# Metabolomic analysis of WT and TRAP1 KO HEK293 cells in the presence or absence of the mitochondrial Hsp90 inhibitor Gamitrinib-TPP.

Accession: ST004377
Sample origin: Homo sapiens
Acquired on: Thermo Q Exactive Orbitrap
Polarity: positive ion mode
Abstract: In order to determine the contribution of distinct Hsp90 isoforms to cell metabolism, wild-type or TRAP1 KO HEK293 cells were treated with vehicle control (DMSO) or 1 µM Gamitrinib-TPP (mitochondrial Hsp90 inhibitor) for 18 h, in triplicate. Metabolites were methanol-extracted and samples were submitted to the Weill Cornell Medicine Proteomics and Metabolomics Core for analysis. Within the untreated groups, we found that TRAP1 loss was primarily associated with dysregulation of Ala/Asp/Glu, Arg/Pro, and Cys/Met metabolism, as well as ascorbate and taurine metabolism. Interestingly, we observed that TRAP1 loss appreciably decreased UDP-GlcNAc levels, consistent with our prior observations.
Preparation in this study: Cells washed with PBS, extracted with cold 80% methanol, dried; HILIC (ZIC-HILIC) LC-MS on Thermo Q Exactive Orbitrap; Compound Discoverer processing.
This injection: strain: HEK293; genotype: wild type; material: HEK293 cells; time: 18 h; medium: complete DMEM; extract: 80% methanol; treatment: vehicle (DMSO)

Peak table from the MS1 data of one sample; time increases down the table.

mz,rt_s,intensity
188.008,699,4.9e4
405.197,699,4.5e4
561.197,700,2.0e5
184.094,700,1.6e5
264.055,700,1.6e5
131.047,700,1.5e5
214.091,700,1.2e5
490.176,700,1.2e5
189.087,701,2.3e5
241.227,701,8.3e4
300.006,701,8.3e4
75.031,701,7.1e4
366.024,701,5.0e4
126.128,701,4.7e4
157.045,701,4.1e4
168.033,702,1.9e5
148.075,702,1.7e5
148.012,702,1.2e5
130.056,702,1.2e5
108.081,702,1.0e5
184.006,702,9.6e4
151.097,702,8.8e4
195.123,702,8.3e4
515.161,702,8.2e4
722.195,702,4.3e4
431.085,702,2.8e4
332.038,703,2.3e5
184.055,703,1.7e5
194.084,703,1.6e5
317.083,703,1.2e5
359.148,703,1.2e5
305.101,703,8.2e4
362.010,703,7.2e4
597.123,703,6.5e4
85.028,703,6.3e4
148.023,703,5.7e4
130.058,703,3.9e4
348.012,703,3.0e4
213.098,704,1.4e5
317.095,704,1.2e5
226.037,704,1.1e5
178.024,704,6.8e4
131.118,704,6.5e4
148.090,704,6.5e4
326.030,704,6.4e4
186.052,704,6.0e4
333.060,704,4.4e4
593.082,704,3.6e4
396.164,704,2.1e4
224.027,706,8.4e4
311.060,706,7.3e4
126.091,706,5.9e4
370.004,706,5.3e4
282.118,706,4.1e4
80.049,707,1.1e5
361.059,707,8.4e4
397.072,707,8.2e4
207.998,707,7.2e4
170.092,707,6.1e4
124.039,707,4.9e4
339.065,707,4.8e4
206.065,707,3.9e4
100.051,707,1.8e4
144.066,708,1.9e5
127.073,708,1.1e5
293.084,708,7.1e4
186.016,708,6.2e4
169.079,708,5.5e4
262.151,708,4.3e4
471.182,708,2.1e4
74.024,709,5.8e4
347.167,709,5.7e4
128.143,709,5.1e4
98.060,709,4.3e4
140.002,709,4.1e4
417.143,709,3.8e4
421.112,709,3.6e4
274.068,709,3.4e4
175.072,710,6.4e4
213.142,710,4.5e4
157.074,710,4.3e4
304.032,710,3.9e4
139.087,710,3.9e4
214.006,710,3.5e4
143.082,710,3.4e4
117.066,710,3.1e4
208.059,710,3.1e4
339.093,712,7.9e4
304.114,712,7.8e4
347.043,712,6.9e4
201.087,712,4.0e4
277.103,712,3.8e4
275.171,712,3.7e4
234.145,712,3.1e4
325.061,712,2.7e4
127.050,712,2.4e4
303.177,712,2.4e4
331.111,712,2.3e4
342.024,712,2.2e4
361.074,713,2.3e5
